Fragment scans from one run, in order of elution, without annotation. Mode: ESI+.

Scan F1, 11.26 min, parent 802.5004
| m/z | rel. int. |
|---|---|
| 89.0565 | 2 |
| 127.0400 | 2 |
| 155.0665 | 2 |
| 199.0951 | 3 |
| 234.1893 | 2 |
| 259.1138 | 2 |
| 271.1474 | 4 |
| 273.1319 | 2 |
| 287.1384 | 3 |
| 414.8791 | 2 |
| 463.2474 | 3 |
| 493.2823 | 2 |
| 524.2645 | 3 |
| 551.3184 | 2 |
| 567.3007 | 2 |
| 595.3243 | 3 |
| 798.5445 | 5 |
| 798.5657 | 6 |
| 798.6244 | 2 |
| 799.5276 | 2 |
| 799.5616 | 5 |
| 802.4996 | 100 |

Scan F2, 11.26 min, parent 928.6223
| m/z | rel. int. |
|---|---|
| 87.0439 | 10 |
| 119.0832 | 11 |
| 133.0821 | 12 |
| 137.1093 | 8 |
| 171.0827 | 8 |
| 177.1120 | 6 |
| 233.1847 | 15 |
| 248.9099 | 7 |
| 277.2134 | 15 |
| 278.2161 | 11 |
| 512.9569 | 7 |
| 595.3412 | 8 |
| 654.8340 | 7 |
| 679.9691 | 7 |
| 757.4620 | 16 |
| 758.4727 | 7 |
| 790.9861 | 12 |
| 875.2412 | 7 |
| 911.5973 | 7 |
| 924.0197 | 12 |
| 925.0165 | 8 |
| 928.6085 | 100 |

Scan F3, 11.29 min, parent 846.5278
| m/z | rel. int. |
|---|---|
| 133.0854 | 5 |
| 183.9520 | 4 |
| 201.0718 | 5 |
| 229.1059 | 4 |
| 232.0902 | 9 |
| 248.9178 | 5 |
| 271.1463 | 4 |
| 277.0741 | 3 |
| 278.2227 | 3 |
| 279.2310 | 4 |
| 331.1718 | 3 |
| 337.2411 | 4 |
| 479.2492 | 3 |
| 595.3218 | 6 |
| 611.3321 | 6 |
| 715.4545 | 4 |
| 807.9382 | 4 |
| 807.9966 | 24 |
| 809.0179 | 7 |
| 842.5543 | 8 |
| 843.5645 | 8 |
| 846.5272 | 100 |

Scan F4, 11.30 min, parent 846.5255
| m/z | rel. int. |
|---|---|
| 133.0874 | 6 |
| 233.1900 | 5 |
| 234.1870 | 9 |
| 243.1170 | 5 |
| 245.9301 | 4 |
| 288.1542 | 4 |
| 317.9520 | 6 |
| 419.2463 | 5 |
| 420.2771 | 4 |
| 431.9499 | 5 |
| 523.2819 | 6 |
| 543.9711 | 4 |
| 567.3007 | 7 |
| 707.4603 | 5 |
| 713.4665 | 10 |
| 808.0026 | 61 |
| 809.0298 | 6 |
| 840.3083 | 4 |
| 842.5605 | 13 |
| 843.1248 | 5 |
| 843.5768 | 13 |
| 846.5267 | 100 |

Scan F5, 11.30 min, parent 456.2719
| m/z | rel. int. |
|---|---|
| 89.0589 | 9 |
| 107.0700 | 7 |
| 121.0653 | 9 |
| 133.0792 | 12 |
| 144.0731 | 19 |
| 145.0411 | 11 |
| 147.0788 | 20 |
| 166.0882 | 21 |
| 232.1272 | 12 |
| 248.1259 | 13 |
| 253.8696 | 8 |
| 254.1349 | 11 |
| 294.9501 | 9 |
| 306.1284 | 8 |
| 313.2213 | 9 |
| 326.2061 | 9 |
| 330.7278 | 8 |
| 389.2096 | 7 |
| 407.2080 | 13 |
| 445.2691 | 13 |
| 453.7631 | 10 |
| 456.2688 | 100 |

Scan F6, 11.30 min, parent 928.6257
| m/z | rel. int. |
|---|---|
| 89.0594 | 17 |
| 133.0880 | 10 |
| 134.0840 | 7 |
| 175.1031 | 11 |
| 233.1869 | 7 |
| 234.1945 | 9 |
| 243.1260 | 6 |
| 265.9327 | 7 |
| 277.2131 | 13 |
| 287.1516 | 13 |
| 322.1816 | 7 |
| 330.9449 | 7 |
| 453.7439 | 8 |
| 714.4808 | 7 |
| 757.5376 | 7 |
| 758.4709 | 9 |
| 801.4789 | 9 |
| 816.6368 | 7 |
| 911.5656 | 11 |
| 911.5992 | 14 |
| 924.0191 | 7 |
| 928.6210 | 100 |

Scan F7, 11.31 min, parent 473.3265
| m/z | rel. int. |
|---|---|
| 89.0602 | 70 |
| 121.0643 | 46 |
| 131.0687 | 18 |
| 133.0869 | 45 |
| 165.0789 | 16 |
| 177.1116 | 21 |
| 232.1278 | 30 |
| 233.1838 | 20 |
| 277.2134 | 19 |
| 345.7425 | 22 |
| 359.2055 | 100 |
| 360.2066 | 31 |
| 408.7504 | 28 |
| 411.2272 | 50 |
| 427.3024 | 16 |
| 459.2762 | 17 |
| 464.8152 | 51 |
| 465.3174 | 22 |
| 467.2904 | 27 |
| 467.7923 | 24 |
| 471.3344 | 52 |
| 473.3298 | 16 |

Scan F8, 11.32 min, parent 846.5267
| m/z | rel. int. |
|---|---|
| 89.0561 | 6 |
| 183.0989 | 5 |
| 243.1212 | 7 |
| 247.9218 | 5 |
| 277.0725 | 4 |
| 299.0584 | 4 |
| 301.1532 | 4 |
| 303.1353 | 4 |
| 322.2436 | 4 |
| 463.2562 | 4 |
| 479.2501 | 5 |
| 507.2712 | 5 |
| 551.2943 | 4 |
| 567.2925 | 6 |
| 675.9849 | 4 |
| 716.9827 | 5 |
| 808.0013 | 29 |
| 809.0096 | 4 |
| 825.5391 | 4 |
| 842.5676 | 17 |
| 842.6087 | 13 |
| 846.5282 | 100 |

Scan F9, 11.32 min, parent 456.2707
| m/z | rel. int. |
|---|---|
| 87.0451 | 7 |
| 89.0566 | 12 |
| 121.0706 | 18 |
| 133.0846 | 10 |
| 165.0847 | 11 |
| 188.1024 | 12 |
| 199.0915 | 11 |
| 200.0895 | 7 |
| 254.1456 | 9 |
| 265.1700 | 7 |
| 277.2136 | 16 |
| 299.6821 | 8 |
| 326.2063 | 16 |
| 370.7260 | 6 |
| 387.3877 | 6 |
| 389.2163 | 13 |
| 407.2115 | 11 |
| 437.2493 | 7 |
| 445.2770 | 9 |
| 451.2287 | 8 |
| 453.7836 | 6 |
| 456.2701 | 100 |

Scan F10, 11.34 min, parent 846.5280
| m/z | rel. int. |
|---|---|
| 89.0582 | 3 |
| 171.0583 | 3 |
| 184.9003 | 3 |
| 211.1718 | 4 |
| 232.0921 | 5 |
| 233.1919 | 6 |
| 243.1187 | 5 |
| 300.9236 | 7 |
| 319.9351 | 3 |
| 347.1676 | 4 |
| 543.9639 | 3 |
| 567.3173 | 4 |
| 595.3409 | 5 |
| 666.4001 | 4 |
| 668.3841 | 3 |
| 713.4423 | 6 |
| 808.0003 | 31 |
| 809.0027 | 4 |
| 842.5719 | 13 |
| 843.4106 | 4 |
| 843.5702 | 7 |
| 846.5290 | 100 |

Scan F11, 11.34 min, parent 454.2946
| m/z | rel. int. |
|---|---|
| 89.0503 | 30 |
| 113.1314 | 46 |
| 120.0894 | 24 |
| 121.0645 | 38 |
| 188.1048 | 54 |
| 206.8446 | 30 |
| 221.1391 | 45 |
| 260.1667 | 28 |
| 282.1885 | 53 |
| 287.1381 | 24 |
| 321.2376 | 27 |
| 327.2142 | 27 |
| 387.2290 | 28 |
| 389.2111 | 66 |
| 389.7203 | 35 |
| 445.2719 | 39 |
| 445.7838 | 25 |
| 449.2850 | 29 |
| 450.2935 | 45 |
| 451.2975 | 100 |
| 451.3460 | 26 |
| 452.2989 | 43 |

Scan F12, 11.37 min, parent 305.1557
| m/z | rel. int. |
|---|---|
| 168.9960 | 8 |
| 217.8690 | 6 |
| 219.8825 | 10 |
| 238.1051 | 4 |
| 244.8387 | 5 |
| 299.9572 | 6 |
| 305.1555 | 100 |

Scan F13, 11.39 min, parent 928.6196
| m/z | rel. int. |
|---|---|
| 89.0570 | 18 |
| 131.0729 | 11 |
| 133.0886 | 35 |
| 147.0795 | 20 |
| 149.0683 | 11 |
| 199.0934 | 12 |
| 233.1863 | 38 |
| 277.2110 | 12 |
| 278.2178 | 12 |
| 321.2441 | 11 |
| 386.7607 | 11 |
| 595.3240 | 11 |
| 669.4317 | 22 |
| 719.9988 | 12 |
| 757.4641 | 31 |
| 758.4463 | 15 |
| 758.4886 | 19 |
| 759.4669 | 16 |
| 912.6075 | 12 |
| 924.0177 | 50 |
| 925.0311 | 18 |
| 928.6202 | 100 |

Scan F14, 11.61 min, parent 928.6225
| m/z | rel. int. |
|---|---|
| 87.0464 | 11 |
| 89.0571 | 18 |
| 121.0636 | 10 |
| 133.0870 | 7 |
| 175.0925 | 9 |
| 184.8909 | 5 |
| 233.1849 | 8 |
| 277.0753 | 8 |
| 277.2187 | 4 |
| 300.8759 | 4 |
| 409.7280 | 4 |
| 414.2904 | 4 |
| 453.9606 | 5 |
| 574.3360 | 4 |
| 683.3645 | 5 |
| 757.4741 | 10 |
| 758.4575 | 8 |
| 802.5054 | 4 |
| 912.6119 | 4 |
| 924.0200 | 14 |
| 925.0233 | 8 |
| 928.6155 | 100 |

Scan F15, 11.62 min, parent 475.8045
| m/z | rel. int. |
|---|---|
| 89.0607 | 70 |
| 113.1297 | 33 |
| 133.0844 | 100 |
| 166.0945 | 31 |
| 177.1125 | 72 |
| 210.1111 | 31 |
| 232.1234 | 29 |
| 254.1434 | 30 |
| 261.1456 | 29 |
| 277.2124 | 72 |
| 361.2148 | 38 |
| 408.7549 | 47 |
| 411.2252 | 60 |
| 411.7264 | 54 |
| 435.2195 | 41 |
| 451.2366 | 43 |
| 459.3008 | 36 |
| 464.8121 | 31 |
| 465.3102 | 40 |
| 467.7732 | 47 |
| 473.3248 | 32 |
| 475.8046 | 36 |

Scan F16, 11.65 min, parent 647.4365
| m/z | rel. int. |
|---|---|
| 122.0700 | 19 |
| 131.0652 | 36 |
| 133.0826 | 66 |
| 149.1059 | 27 |
| 177.1095 | 65 |
| 184.8882 | 30 |
| 188.1053 | 19 |
| 212.1255 | 18 |
| 221.1378 | 36 |
| 233.1930 | 25 |
| 234.1932 | 35 |
| 255.1577 | 30 |
| 266.1675 | 19 |
| 274.1761 | 25 |
| 277.2189 | 100 |
| 278.2235 | 34 |
| 287.1697 | 20 |
| 305.1527 | 23 |
| 535.3132 | 31 |
| 597.9330 | 22 |
| 603.4031 | 24 |
| 647.4431 | 92 |

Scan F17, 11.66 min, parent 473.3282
| m/z | rel. int. |
|---|---|
| 89.0613 | 78 |
| 113.1282 | 22 |
| 133.0845 | 100 |
| 147.0769 | 33 |
| 177.1113 | 49 |
| 233.1873 | 50 |
| 234.1924 | 24 |
| 254.1451 | 24 |
| 259.2038 | 18 |
| 277.2109 | 30 |
| 282.1747 | 20 |
| 321.2417 | 47 |
| 359.1977 | 44 |
| 360.2129 | 19 |
| 407.1903 | 19 |
| 408.7506 | 53 |
| 409.2407 | 27 |
| 464.8149 | 50 |
| 465.3128 | 20 |
| 467.2831 | 23 |
| 471.3369 | 80 |
| 473.3333 | 26 |

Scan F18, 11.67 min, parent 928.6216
| m/z | rel. int. |
|---|---|
| 150.0723 | 8 |
| 185.9460 | 7 |
| 191.1091 | 7 |
| 211.1402 | 8 |
| 219.1199 | 6 |
| 233.1899 | 9 |
| 255.2174 | 7 |
| 277.2145 | 20 |
| 347.2501 | 8 |
| 462.9965 | 7 |
| 525.2786 | 8 |
| 669.4124 | 10 |
| 723.3490 | 8 |
| 753.5425 | 7 |
| 757.4634 | 33 |
| 758.4896 | 10 |
| 789.0275 | 7 |
| 801.5065 | 8 |
| 924.0279 | 8 |
| 925.0054 | 8 |
| 926.0076 | 7 |
| 928.6151 | 100 |

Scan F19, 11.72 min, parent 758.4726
| m/z | rel. int. |
|---|---|
| 121.0668 | 2 |
| 171.0600 | 6 |
| 199.0947 | 2 |
| 216.0982 | 2 |
| 218.0867 | 2 |
| 232.0917 | 2 |
| 233.1920 | 2 |
| 243.1150 | 2 |
| 245.1037 | 2 |
| 246.1003 | 2 |
| 262.0891 | 2 |
| 287.1487 | 5 |
| 329.1725 | 2 |
| 331.1774 | 3 |
| 347.1672 | 2 |
| 508.3414 | 2 |
| 523.2768 | 3 |
| 685.3803 | 2 |
| 754.5265 | 3 |
| 755.5193 | 5 |
| 756.4891 | 1 |
| 758.4734 | 100 |

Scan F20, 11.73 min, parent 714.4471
| m/z | rel. int. |
|---|---|
| 171.0615 | 2 |
| 199.0892 | 2 |
| 243.1214 | 1 |
| 278.2208 | 1 |
| 287.1505 | 3 |
| 288.1493 | 1 |
| 301.1569 | 1 |
| 375.2031 | 2 |
| 391.1991 | 1 |
| 463.2506 | 2 |
| 479.2397 | 2 |
| 710.4913 | 3 |
| 711.4969 | 1 |
| 712.5009 | 1 |
| 714.4489 | 100 |

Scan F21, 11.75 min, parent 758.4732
| m/z | rel. int. |
|---|---|
| 155.0644 | 2 |
| 171.0552 | 1 |
| 176.1001 | 1 |
| 199.0936 | 3 |
| 215.0857 | 2 |
| 233.1911 | 2 |
| 235.2127 | 2 |
| 243.1181 | 2 |
| 271.1422 | 3 |
| 273.1286 | 2 |
| 287.1472 | 2 |
| 303.1404 | 1 |
| 315.1723 | 1 |
| 331.1737 | 2 |
| 391.1881 | 2 |
| 419.2365 | 2 |
| 435.2155 | 1 |
| 507.2753 | 2 |
| 685.3802 | 2 |
| 754.5300 | 4 |
| 755.5270 | 4 |
| 758.4731 | 100 |

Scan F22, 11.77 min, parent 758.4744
| m/z | rel. int. |
|---|---|
| 148.0805 | 1 |
| 155.0667 | 2 |
| 171.0592 | 2 |
| 199.0878 | 1 |
| 227.1225 | 1 |
| 243.1113 | 2 |
| 273.1861 | 1 |
| 278.2246 | 1 |
| 331.1709 | 2 |
| 347.1655 | 2 |
| 391.1743 | 1 |
| 419.2274 | 1 |
| 435.2205 | 2 |
| 479.2496 | 1 |
| 507.2662 | 2 |
| 523.2712 | 2 |
| 685.3753 | 4 |
| 754.5284 | 4 |
| 755.5131 | 2 |
| 755.5504 | 1 |
| 756.5223 | 3 |
| 758.4735 | 100 |

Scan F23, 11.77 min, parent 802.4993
| m/z | rel. int. |
|---|---|
| 89.0577 | 3 |
| 121.0599 | 2 |
| 139.0714 | 2 |
| 184.1091 | 3 |
| 243.1175 | 2 |
| 271.1410 | 3 |
| 277.2350 | 2 |
| 287.1429 | 4 |
| 347.1636 | 2 |
| 375.1954 | 4 |
| 523.2657 | 3 |
| 524.2623 | 2 |
| 551.2902 | 3 |
| 567.3002 | 2 |
| 669.4100 | 3 |
| 729.3942 | 3 |
| 730.4119 | 3 |
| 781.5135 | 3 |
| 797.5629 | 2 |
| 798.5490 | 11 |
| 799.5527 | 6 |
| 802.5031 | 100 |

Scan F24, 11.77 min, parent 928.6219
| m/z | rel. int. |
|---|---|
| 133.0874 | 12 |
| 151.0576 | 6 |
| 151.9902 | 7 |
| 159.1097 | 5 |
| 163.0805 | 10 |
| 171.0643 | 6 |
| 233.1869 | 27 |
| 243.9369 | 8 |
| 277.2121 | 6 |
| 278.2143 | 7 |
| 311.2948 | 8 |
| 334.9789 | 8 |
| 410.3015 | 7 |
| 670.4318 | 7 |
| 711.4437 | 6 |
| 713.4136 | 9 |
| 757.4744 | 64 |
| 757.6812 | 6 |
| 758.4778 | 16 |
| 839.6800 | 11 |
| 924.0202 | 9 |
| 928.6164 | 100 |

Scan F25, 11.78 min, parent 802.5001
| m/z | rel. int. |
|---|---|
| 135.1193 | 1 |
| 155.0689 | 2 |
| 171.0613 | 3 |
| 184.1081 | 2 |
| 199.0910 | 2 |
| 215.0936 | 2 |
| 218.0754 | 2 |
| 233.2094 | 2 |
| 243.1210 | 2 |
| 260.1211 | 1 |
| 287.1455 | 2 |
| 331.1663 | 2 |
| 375.2092 | 2 |
| 435.2089 | 2 |
| 551.2977 | 3 |
| 567.2897 | 2 |
| 729.4051 | 3 |
| 781.5267 | 2 |
| 798.4583 | 3 |
| 798.5470 | 12 |
| 799.5502 | 5 |
| 802.5002 | 100 |

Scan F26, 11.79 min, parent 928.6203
| m/z | rel. int. |
|---|---|
| 87.0462 | 10 |
| 89.0414 | 7 |
| 89.0599 | 20 |
| 121.9751 | 6 |
| 133.0827 | 14 |
| 233.1963 | 14 |
| 260.9301 | 6 |
| 277.2155 | 19 |
| 319.9337 | 6 |
| 354.2243 | 5 |
| 625.3889 | 12 |
| 669.4048 | 5 |
| 714.4479 | 10 |
| 757.4707 | 18 |
| 758.4728 | 14 |
| 760.4718 | 8 |
| 801.4909 | 12 |
| 911.5839 | 10 |
| 911.6501 | 7 |
| 924.0242 | 12 |
| 926.6503 | 7 |
| 928.6194 | 100 |

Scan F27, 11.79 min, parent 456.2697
| m/z | rel. int. |
|---|---|
| 89.0606 | 11 |
| 93.0687 | 6 |
| 166.0904 | 6 |
| 177.0979 | 6 |
| 183.0890 | 4 |
| 188.0997 | 6 |
| 199.0900 | 5 |
| 209.1167 | 5 |
| 211.1197 | 5 |
| 273.1307 | 5 |
| 277.2155 | 5 |
| 283.1755 | 5 |
| 304.6985 | 6 |
| 389.2107 | 16 |
| 389.7099 | 6 |
| 394.8336 | 4 |
| 400.1996 | 6 |
| 440.1570 | 4 |
| 445.8031 | 4 |
| 446.2827 | 5 |
| 453.8018 | 6 |
| 456.2687 | 100 |

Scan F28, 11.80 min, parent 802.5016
| m/z | rel. int. |
|---|---|
| 127.0365 | 2 |
| 171.0603 | 4 |
| 175.1077 | 2 |
| 199.0924 | 2 |
| 243.1187 | 1 |
| 246.1086 | 2 |
| 271.1477 | 4 |
| 375.1883 | 1 |
| 391.1971 | 1 |
| 435.2157 | 2 |
| 463.2429 | 4 |
| 479.2489 | 1 |
| 507.2811 | 1 |
| 523.2939 | 1 |
| 551.3024 | 3 |
| 669.4163 | 3 |
| 729.3957 | 3 |
| 783.4734 | 2 |
| 798.5503 | 6 |
| 799.5529 | 6 |
| 800.5585 | 1 |
| 802.4998 | 100 |

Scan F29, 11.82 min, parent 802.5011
| m/z | rel. int. |
|---|---|
| 177.1070 | 2 |
| 185.0783 | 1 |
| 234.1921 | 3 |
| 243.1168 | 2 |
| 271.1487 | 2 |
| 287.1463 | 1 |
| 375.2365 | 1 |
| 463.2483 | 3 |
| 469.7643 | 1 |
| 479.2416 | 1 |
| 523.2779 | 1 |
| 551.2861 | 1 |
| 567.2935 | 1 |
| 669.4008 | 2 |
| 761.3064 | 1 |
| 781.5259 | 1 |
| 798.5468 | 12 |
| 799.4366 | 1 |
| 799.4905 | 2 |
| 799.5571 | 3 |
| 800.5578 | 1 |
| 802.5004 | 100 |

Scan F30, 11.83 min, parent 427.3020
| m/z | rel. int. |
|---|---|
| 89.0541 | 44 |
| 111.0732 | 21 |
| 121.0660 | 25 |
| 122.0642 | 16 |
| 133.0923 | 18 |
| 134.0943 | 10 |
| 159.1133 | 14 |
| 165.0877 | 12 |
| 211.1334 | 17 |
| 227.1305 | 18 |
| 233.1852 | 21 |
| 276.1538 | 17 |
| 277.2136 | 16 |
| 278.9145 | 13 |
| 291.0737 | 14 |
| 310.8308 | 13 |
| 315.1746 | 100 |
| 365.2219 | 14 |
| 383.7900 | 12 |
| 395.2340 | 10 |
| 417.2337 | 19 |
| 425.1682 | 13 |

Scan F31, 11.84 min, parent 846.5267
| m/z | rel. int. |
|---|---|
| 123.0803 | 3 |
| 133.0963 | 4 |
| 159.1194 | 3 |
| 199.0947 | 5 |
| 218.0741 | 3 |
| 243.1140 | 4 |
| 271.1514 | 3 |
| 297.1380 | 3 |
| 303.1448 | 3 |
| 338.1906 | 3 |
| 359.2052 | 3 |
| 375.1977 | 3 |
| 523.2771 | 3 |
| 595.3321 | 3 |
| 623.3629 | 4 |
| 657.6326 | 3 |
| 713.4507 | 6 |
| 807.9958 | 31 |
| 809.0023 | 6 |
| 842.5696 | 5 |
| 843.5697 | 5 |
| 846.5264 | 100 |

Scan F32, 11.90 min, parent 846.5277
| m/z | rel. int. |
|---|---|
| 127.0339 | 3 |
| 148.0808 | 2 |
| 157.0879 | 3 |
| 199.0920 | 3 |
| 225.9310 | 3 |
| 237.0134 | 3 |
| 245.9354 | 7 |
| 392.1782 | 3 |
| 411.9281 | 2 |
| 435.2119 | 4 |
| 458.8324 | 3 |
| 507.2852 | 4 |
| 595.3480 | 3 |
| 611.3309 | 2 |
| 713.4268 | 7 |
| 733.4085 | 2 |
| 790.4270 | 3 |
| 808.0049 | 18 |
| 825.5455 | 6 |
| 842.5796 | 8 |
| 843.5771 | 9 |
| 846.5270 | 100 |

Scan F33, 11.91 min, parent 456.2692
| m/z | rel. int. |
|---|---|
| 121.0638 | 11 |
| 122.0577 | 11 |
| 133.0840 | 21 |
| 147.0677 | 7 |
| 165.0832 | 10 |
| 177.1167 | 11 |
| 188.1032 | 10 |
| 209.1159 | 9 |
| 232.1267 | 11 |
| 243.1483 | 8 |
| 254.1418 | 9 |
| 279.2195 | 9 |
| 284.7993 | 10 |
| 287.1432 | 10 |
| 317.2227 | 12 |
| 361.1969 | 9 |
| 389.2146 | 17 |
| 405.2680 | 9 |
| 407.1960 | 13 |
| 445.2838 | 8 |
| 451.2353 | 24 |
| 456.2695 | 100 |

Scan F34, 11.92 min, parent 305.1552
| m/z | rel. int. |
|---|---|
| 153.1062 | 6 |
| 165.9305 | 5 |
| 168.9788 | 4 |
| 195.9406 | 3 |
| 207.8821 | 6 |
| 210.8708 | 5 |
| 212.2348 | 4 |
| 216.8700 | 3 |
| 237.0129 | 6 |
| 242.8806 | 6 |
| 281.9114 | 3 |
| 286.7993 | 3 |
| 299.8910 | 7 |
| 303.1367 | 5 |
| 305.1557 | 100 |

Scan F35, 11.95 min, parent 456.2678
| m/z | rel. int. |
|---|---|
| 89.0590 | 5 |
| 121.0688 | 6 |
| 151.0365 | 6 |
| 203.1145 | 6 |
| 232.1273 | 8 |
| 233.1913 | 18 |
| 275.1963 | 7 |
| 277.2336 | 5 |
| 282.1402 | 5 |
| 282.1747 | 5 |
| 305.1989 | 5 |
| 318.7998 | 7 |
| 357.2831 | 6 |
| 368.8935 | 5 |
| 378.6876 | 7 |
| 389.2265 | 6 |
| 389.7134 | 8 |
| 408.2018 | 6 |
| 445.2862 | 5 |
| 451.2224 | 11 |
| 453.2973 | 5 |
| 456.2711 | 100 |

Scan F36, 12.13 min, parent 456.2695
| m/z | rel. int. |
|---|---|
| 89.0575 | 12 |
| 121.0618 | 6 |
| 133.0822 | 10 |
| 147.0797 | 7 |
| 166.0925 | 9 |
| 168.9707 | 5 |
| 177.0905 | 7 |
| 177.1104 | 5 |
| 188.1017 | 7 |
| 208.1248 | 7 |
| 213.1045 | 5 |
| 219.1185 | 5 |
| 232.1333 | 5 |
| 277.2098 | 9 |
| 326.7155 | 7 |
| 363.1769 | 6 |
| 389.2100 | 7 |
| 390.2252 | 7 |
| 391.3177 | 6 |
| 445.2760 | 6 |
| 446.7506 | 5 |
| 456.2649 | 100 |

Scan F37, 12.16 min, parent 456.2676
| m/z | rel. int. |
|---|---|
| 80.9486 | 7 |
| 89.0592 | 17 |
| 91.0408 | 7 |
| 135.0780 | 10 |
| 149.0969 | 11 |
| 161.1002 | 8 |
| 166.0902 | 9 |
| 188.1065 | 8 |
| 243.1538 | 23 |
| 254.1431 | 10 |
| 259.1099 | 11 |
| 277.2099 | 9 |
| 315.1795 | 8 |
| 389.2127 | 11 |
| 390.2125 | 12 |
| 390.7215 | 8 |
| 405.2343 | 8 |
| 407.1992 | 8 |
| 437.2456 | 9 |
| 445.2570 | 9 |
| 446.3029 | 9 |
| 456.2657 | 100 |

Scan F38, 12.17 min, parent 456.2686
| m/z | rel. int. |
|---|---|
| 115.9632 | 4 |
| 124.0838 | 4 |
| 147.0906 | 4 |
| 149.0851 | 6 |
| 157.0658 | 4 |
| 165.1034 | 5 |
| 210.1141 | 11 |
| 233.1844 | 4 |
| 275.9177 | 4 |
| 276.1538 | 4 |
| 304.1940 | 4 |
| 316.0900 | 6 |
| 370.2522 | 7 |
| 389.2240 | 4 |
| 389.7142 | 4 |
| 435.2280 | 4 |
| 445.2775 | 8 |
| 452.2326 | 4 |
| 453.2369 | 4 |
| 453.3236 | 6 |
| 454.2910 | 7 |
| 456.2708 | 100 |

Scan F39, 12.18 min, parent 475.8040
| m/z | rel. int. |
|---|---|
| 80.0553 | 49 |
| 89.0582 | 95 |
| 114.1335 | 27 |
| 121.0621 | 36 |
| 131.0708 | 32 |
| 133.0840 | 86 |
| 177.1157 | 50 |
| 188.1020 | 41 |
| 199.1252 | 47 |
| 232.1305 | 45 |
| 233.1898 | 63 |
| 321.2401 | 33 |
| 407.2049 | 58 |
| 409.2600 | 34 |
| 411.2235 | 58 |
| 451.2262 | 29 |
| 457.3275 | 35 |
| 459.2821 | 100 |
| 464.8143 | 95 |
| 467.2945 | 81 |
| 467.7942 | 53 |
| 474.2540 | 36 |

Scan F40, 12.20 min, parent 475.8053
| m/z | rel. int. |
|---|---|
| 89.0609 | 46 |
| 102.0683 | 20 |
| 133.0863 | 100 |
| 155.0965 | 23 |
| 165.0844 | 22 |
| 177.1095 | 35 |
| 188.0993 | 33 |
| 209.1162 | 24 |
| 210.1107 | 42 |
| 233.1909 | 49 |
| 265.1664 | 18 |
| 276.1501 | 30 |
| 277.2172 | 32 |
| 304.1975 | 23 |
| 304.6874 | 18 |
| 407.2154 | 24 |
| 409.2552 | 27 |
| 411.2338 | 98 |
| 459.2771 | 85 |
| 464.8131 | 29 |
| 467.2880 | 75 |
| 475.8015 | 36 |

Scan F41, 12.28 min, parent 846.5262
| m/z | rel. int. |
|---|---|
| 91.0607 | 2 |
| 199.0891 | 3 |
| 213.1080 | 2 |
| 233.1919 | 3 |
| 273.1290 | 5 |
| 277.0644 | 2 |
| 331.1717 | 5 |
| 373.0797 | 3 |
| 435.2231 | 5 |
| 507.2742 | 2 |
| 611.3237 | 4 |
| 675.9941 | 2 |
| 713.4384 | 5 |
| 714.4352 | 3 |
| 807.9995 | 13 |
| 809.0067 | 6 |
| 825.5405 | 3 |
| 842.5684 | 12 |
| 843.5843 | 6 |
| 844.5919 | 4 |
| 845.0063 | 3 |
| 846.5261 | 100 |

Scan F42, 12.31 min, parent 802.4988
| m/z | rel. int. |
|---|---|
| 127.0336 | 2 |
| 155.0616 | 2 |
| 185.0769 | 2 |
| 213.1113 | 2 |
| 216.1006 | 3 |
| 243.1165 | 2 |
| 271.1557 | 2 |
| 278.2183 | 3 |
| 284.8095 | 2 |
| 287.1409 | 3 |
| 331.1710 | 2 |
| 347.1626 | 2 |
| 435.2153 | 3 |
| 464.2471 | 2 |
| 479.2455 | 3 |
| 480.2610 | 2 |
| 567.3028 | 2 |
| 669.4255 | 3 |
| 729.4064 | 5 |
| 798.5543 | 5 |
| 799.5520 | 5 |
| 802.5009 | 100 |

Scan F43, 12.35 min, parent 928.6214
| m/z | rel. int. |
|---|---|
| 89.0589 | 18 |
| 121.0775 | 6 |
| 133.0832 | 11 |
| 149.0917 | 7 |
| 165.0948 | 7 |
| 233.1894 | 15 |
| 247.2306 | 7 |
| 277.2146 | 22 |
| 278.2183 | 9 |
| 321.2378 | 6 |
| 434.9947 | 6 |
| 626.3917 | 8 |
| 713.4362 | 10 |
| 757.4765 | 29 |
| 758.4790 | 30 |
| 759.4667 | 12 |
| 837.4293 | 7 |
| 911.6094 | 14 |
| 924.0049 | 15 |
| 925.0341 | 9 |
| 926.5609 | 6 |
| 928.6237 | 100 |

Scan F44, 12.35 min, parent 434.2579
| m/z | rel. int. |
|---|---|
| 91.0782 | 15 |
| 133.0850 | 41 |
| 151.0676 | 11 |
| 165.1019 | 13 |
| 177.1086 | 16 |
| 190.9061 | 18 |
| 205.0756 | 10 |
| 209.1270 | 14 |
| 232.1222 | 18 |
| 233.1900 | 12 |
| 246.1219 | 17 |
| 277.2165 | 13 |
| 283.1793 | 10 |
| 326.2134 | 15 |
| 327.2060 | 13 |
| 367.2090 | 11 |
| 371.2316 | 13 |
| 406.2443 | 21 |
| 415.2549 | 51 |
| 416.2549 | 26 |
| 418.2578 | 15 |
| 434.2624 | 100 |

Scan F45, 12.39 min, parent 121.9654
| m/z | rel. int. |
|---|---|
| 121.0533 | 6 |
| 121.9646 | 100 |
| 122.0694 | 12 |

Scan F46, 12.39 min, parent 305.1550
| m/z | rel. int. |
|---|---|
| 90.9783 | 2 |
| 129.9840 | 3 |
| 133.9750 | 2 |
| 151.0854 | 4 |
| 151.1244 | 2 |
| 162.9128 | 3 |
| 212.2345 | 2 |
| 302.8370 | 2 |
| 303.1100 | 3 |
| 303.1400 | 12 |
| 303.2275 | 3 |
| 305.1542 | 100 |

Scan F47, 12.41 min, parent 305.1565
| m/z | rel. int. |
|---|---|
| 138.9074 | 3 |
| 185.8655 | 4 |
| 186.9474 | 4 |
| 212.2348 | 4 |
| 214.2527 | 4 |
| 251.9047 | 4 |
| 274.8759 | 3 |
| 303.0978 | 2 |
| 303.1385 | 17 |
| 305.1551 | 100 |

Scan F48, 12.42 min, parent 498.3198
| m/z | rel. int. |
|---|---|
| 89.0592 | 6 |
| 121.0608 | 4 |
| 133.0848 | 12 |
| 166.0905 | 4 |
| 177.1129 | 5 |
| 188.1036 | 7 |
| 209.1161 | 4 |
| 233.1863 | 5 |
| 254.1425 | 5 |
| 277.2139 | 7 |
| 284.8136 | 4 |
| 430.7615 | 9 |
| 431.2568 | 5 |
| 433.2406 | 17 |
| 433.7438 | 4 |
| 486.8231 | 4 |
| 489.3104 | 9 |
| 494.3116 | 4 |
| 495.2650 | 7 |
| 495.3189 | 100 |
| 496.3238 | 14 |
| 498.3163 | 5 |

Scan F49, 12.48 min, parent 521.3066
| m/z | rel. int. |
|---|---|
| 133.0889 | 29 |
| 144.0744 | 15 |
| 173.1062 | 18 |
| 175.1356 | 15 |
| 177.1087 | 21 |
| 190.9018 | 25 |
| 209.1105 | 15 |
| 210.1082 | 23 |
| 299.0606 | 19 |
| 303.1263 | 17 |
| 303.2326 | 17 |
| 305.1569 | 17 |
| 351.2241 | 14 |
| 407.2022 | 28 |
| 408.2187 | 23 |
| 452.2310 | 29 |
| 455.2451 | 24 |
| 503.3053 | 15 |
| 511.1838 | 19 |
| 512.2413 | 19 |
| 515.7415 | 22 |
| 521.3091 | 100 |

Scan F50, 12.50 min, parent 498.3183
| m/z | rel. int. |
|---|---|
| 89.0596 | 12 |
| 113.1330 | 5 |
| 133.0817 | 9 |
| 149.0909 | 4 |
| 165.0876 | 4 |
| 177.1105 | 4 |
| 210.1183 | 4 |
| 221.1355 | 9 |
| 232.1281 | 6 |
| 254.1422 | 5 |
| 277.2161 | 5 |
| 326.2065 | 5 |
| 393.2130 | 4 |
| 433.2449 | 13 |
| 433.7419 | 12 |
| 487.3373 | 5 |
| 489.3036 | 17 |
| 490.3044 | 4 |
| 494.3168 | 11 |
| 495.3180 | 100 |
| 496.3208 | 25 |
| 498.3185 | 4 |

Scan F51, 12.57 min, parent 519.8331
| m/z | rel. int. |
|---|---|
| 89.0616 | 100 |
| 121.0623 | 55 |
| 133.0822 | 42 |
| 165.0913 | 55 |
| 175.0942 | 42 |
| 177.1051 | 63 |
| 177.1251 | 35 |
| 190.9044 | 44 |
| 308.8357 | 43 |
| 317.7110 | 63 |
| 337.2275 | 38 |
| 348.2166 | 42 |
| 453.2708 | 47 |
| 455.2536 | 50 |
| 503.2927 | 62 |
| 504.3054 | 44 |
| 508.8401 | 38 |
| 509.3420 | 88 |
| 511.3045 | 82 |
| 511.8082 | 35 |
| 517.3577 | 43 |
| 519.8303 | 67 |

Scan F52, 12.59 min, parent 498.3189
| m/z | rel. int. |
|---|---|
| 121.0671 | 5 |
| 133.0813 | 10 |
| 165.0907 | 4 |
| 166.0914 | 9 |
| 233.1915 | 6 |
| 254.1461 | 5 |
| 277.2093 | 6 |
| 284.8140 | 7 |
| 304.2003 | 4 |
| 430.7715 | 4 |
| 431.2661 | 4 |
| 433.2411 | 6 |
| 433.7357 | 5 |
| 487.3278 | 7 |
| 489.3051 | 10 |
| 489.8083 | 7 |
| 494.3341 | 6 |
| 495.2709 | 6 |
| 495.3193 | 100 |
| 496.2723 | 5 |
| 496.3260 | 20 |
| 498.3190 | 6 |

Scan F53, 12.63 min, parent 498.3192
| m/z | rel. int. |
|---|---|
| 89.0586 | 11 |
| 121.0635 | 6 |
| 167.1101 | 4 |
| 177.1101 | 4 |
| 210.1162 | 5 |
| 233.1882 | 5 |
| 243.1239 | 3 |
| 248.1429 | 3 |
| 253.1755 | 3 |
| 276.1577 | 3 |
| 277.2135 | 7 |
| 304.1772 | 4 |
| 326.2083 | 3 |
| 407.2143 | 4 |
| 431.2615 | 8 |
| 433.2407 | 5 |
| 487.3188 | 4 |
| 489.3009 | 9 |
| 490.3051 | 4 |
| 494.3180 | 3 |
| 495.3201 | 100 |
| 496.3212 | 20 |

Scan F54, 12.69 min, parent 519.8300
| m/z | rel. int. |
|---|---|
| 80.0556 | 39 |
| 89.0324 | 45 |
| 89.0591 | 97 |
| 121.0675 | 50 |
| 133.0853 | 41 |
| 165.0904 | 58 |
| 175.1025 | 55 |
| 177.1129 | 100 |
| 188.1088 | 59 |
| 219.1219 | 45 |
| 221.1317 | 64 |
| 232.1252 | 65 |
| 233.1964 | 38 |
| 287.1758 | 70 |
| 321.2376 | 41 |
| 326.7066 | 40 |
| 437.2301 | 44 |
| 452.7820 | 68 |
| 503.3056 | 88 |
| 508.8441 | 82 |
| 511.3187 | 77 |
| 519.8260 | 50 |

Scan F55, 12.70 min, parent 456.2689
| m/z | rel. int. |
|---|---|
| 89.0620 | 10 |
| 121.0633 | 10 |
| 133.0865 | 13 |
| 134.0917 | 4 |
| 135.1167 | 5 |
| 165.0649 | 5 |
| 177.1087 | 6 |
| 210.1171 | 12 |
| 221.1362 | 5 |
| 232.1257 | 5 |
| 243.1224 | 5 |
| 244.8306 | 5 |
| 248.1274 | 5 |
| 361.2323 | 6 |
| 389.2161 | 15 |
| 390.2220 | 5 |
| 407.1979 | 6 |
| 438.2302 | 5 |
| 445.2779 | 6 |
| 453.7950 | 7 |
| 454.2811 | 6 |
| 456.2675 | 100 |

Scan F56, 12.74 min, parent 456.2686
| m/z | rel. int. |
|---|---|
| 91.0609 | 7 |
| 131.0704 | 8 |
| 133.0840 | 7 |
| 166.0862 | 7 |
| 175.0989 | 6 |
| 188.1010 | 13 |
| 232.1352 | 18 |
| 243.1227 | 7 |
| 254.1345 | 13 |
| 259.2000 | 7 |
| 260.1611 | 6 |
| 304.1835 | 6 |
| 304.1985 | 6 |
| 304.6913 | 7 |
| 326.2068 | 7 |
| 387.1304 | 5 |
| 389.2137 | 13 |
| 389.7234 | 11 |
| 413.7928 | 5 |
| 445.2747 | 15 |
| 451.2229 | 11 |
| 456.2682 | 100 |

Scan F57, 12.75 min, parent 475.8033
| m/z | rel. int. |
|---|---|
| 89.0583 | 58 |
| 121.0585 | 30 |
| 133.0847 | 100 |
| 147.0771 | 21 |
| 166.0903 | 24 |
| 177.1122 | 37 |
| 188.1032 | 34 |
| 231.1829 | 21 |
| 232.1378 | 34 |
| 233.1907 | 61 |
| 234.1917 | 38 |
| 265.1680 | 19 |
| 278.2151 | 22 |
| 364.1780 | 19 |
| 407.2090 | 29 |
| 408.7423 | 26 |
| 411.2290 | 29 |
| 459.2709 | 69 |
| 460.2819 | 25 |
| 467.2920 | 98 |
| 467.7867 | 27 |
| 473.2513 | 23 |

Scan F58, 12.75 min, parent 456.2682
| m/z | rel. int. |
|---|---|
| 113.1345 | 7 |
| 133.0882 | 5 |
| 144.0760 | 13 |
| 149.0968 | 5 |
| 165.0894 | 7 |
| 188.0653 | 5 |
| 188.1024 | 5 |
| 195.0070 | 6 |
| 216.0974 | 5 |
| 226.1183 | 10 |
| 233.1836 | 7 |
| 243.1136 | 5 |
| 260.1721 | 6 |
| 282.1773 | 10 |
| 304.1972 | 5 |
| 383.2783 | 8 |
| 389.2160 | 12 |
| 413.1946 | 5 |
| 445.2682 | 5 |
| 453.7923 | 7 |
| 454.2873 | 6 |
| 456.2685 | 100 |

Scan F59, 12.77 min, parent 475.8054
| m/z | rel. int. |
|---|---|
| 89.0581 | 51 |
| 113.1341 | 24 |
| 121.0656 | 44 |
| 133.0856 | 43 |
| 147.0800 | 23 |
| 177.1145 | 37 |
| 188.1019 | 51 |
| 233.1924 | 49 |
| 251.0480 | 27 |
| 254.1396 | 49 |
| 277.2028 | 28 |
| 283.1698 | 26 |
| 304.1837 | 36 |
| 321.2433 | 28 |
| 407.1935 | 25 |
| 411.7280 | 26 |
| 452.2405 | 22 |
| 459.2788 | 100 |
| 464.8134 | 28 |
| 467.2895 | 39 |
| 473.3439 | 25 |
| 475.8036 | 26 |

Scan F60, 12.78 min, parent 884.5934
| m/z | rel. int. |
|---|---|
| 87.0401 | 2 |
| 89.0593 | 11 |
| 117.0890 | 2 |
| 147.0779 | 2 |
| 149.0966 | 3 |
| 150.0816 | 4 |
| 177.1151 | 4 |
| 209.1345 | 2 |
| 233.1881 | 10 |
| 234.1920 | 6 |
| 277.2123 | 5 |
| 311.2936 | 2 |
| 551.2993 | 2 |
| 567.2892 | 2 |
| 653.3654 | 2 |
| 669.4118 | 4 |
| 713.4408 | 36 |
| 714.4514 | 14 |
| 715.4536 | 3 |
| 867.5729 | 9 |
| 868.5703 | 4 |
| 884.5934 | 100 |

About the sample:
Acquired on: maXis 4G
Sample: run type: blank
Data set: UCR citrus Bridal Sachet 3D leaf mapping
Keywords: citrus, orange, HLB, greening, leaf
